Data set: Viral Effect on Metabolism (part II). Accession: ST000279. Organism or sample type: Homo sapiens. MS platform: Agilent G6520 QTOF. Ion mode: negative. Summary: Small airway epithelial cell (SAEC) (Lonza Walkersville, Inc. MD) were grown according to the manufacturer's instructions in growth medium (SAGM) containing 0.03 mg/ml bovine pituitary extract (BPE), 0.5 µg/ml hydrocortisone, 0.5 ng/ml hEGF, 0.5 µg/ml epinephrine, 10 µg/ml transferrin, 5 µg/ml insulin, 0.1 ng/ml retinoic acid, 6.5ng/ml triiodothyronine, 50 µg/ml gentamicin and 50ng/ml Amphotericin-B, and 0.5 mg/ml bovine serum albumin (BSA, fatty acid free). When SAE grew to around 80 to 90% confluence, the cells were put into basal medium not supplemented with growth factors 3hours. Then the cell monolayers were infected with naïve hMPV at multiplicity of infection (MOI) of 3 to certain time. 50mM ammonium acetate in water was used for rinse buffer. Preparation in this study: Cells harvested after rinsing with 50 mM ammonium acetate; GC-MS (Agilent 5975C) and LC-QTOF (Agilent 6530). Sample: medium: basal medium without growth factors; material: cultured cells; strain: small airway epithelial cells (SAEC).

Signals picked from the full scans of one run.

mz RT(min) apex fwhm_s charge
471.266 12.90 1.4e3 8 -
662.374 12.90 1.2e3 35 -
334.142 12.90 1.0e3 10 -
476.329 12.92 2.1e3 16 -
253.069 12.92 1.5e3 24 -
345.089 12.92 1.4e3 36 -
489.282 12.94 2.6e3 9 -
275.950 12.94 1.7e3 8 -
418.256 12.94 1.3e3 6 -
271.082 12.94 1.2e3 19 -
209.978 12.95 2.4e3 9 -
347.212 12.95 1.3e3 38 -
194.006 12.97 2.1e3 9 -
287.051 12.97 1.6e3 10 -
635.360 12.97 1.4e3 16 -
259.976 12.97 1.2e3 8 -
274.050 12.99 1.9e3 11 -
275.105 12.99 1.5e3 32 -
472.254 12.99 1.5e3 15 -
155.012 12.99 1.4e3 8 -
114.019 13.00 1.0e3 11 -
339.026 13.02 2.6e3 6 -
88.041 13.02 1.1e3 10 -
273.992 13.04 2.8e3 17 -
115.004 13.04 2.0e3 10 -
361.004 13.04 1.7e3 8 -
329.958 13.04 1.4e3 17 -
396.075 13.04 1.0e3 15 -
317.041 13.05 3.2e3 5 -
345.932 13.05 1.0e3 15 -
305.939 13.07 2.3e3 16 -
323.046 13.07 1.9e3 7 -
250.029 13.07 1.6e3 16 -
430.981 13.07 1.5e3 14 -
253.075 13.07 1.0e3 9 -
266.003 13.09 1.9e3 14 -
751.042 13.09 1.1e3 8 -
560.025 13.10 2.6e3 10 1
522.068 13.10 2.3e3 8 1
566.036 13.10 1.7e3 8 -
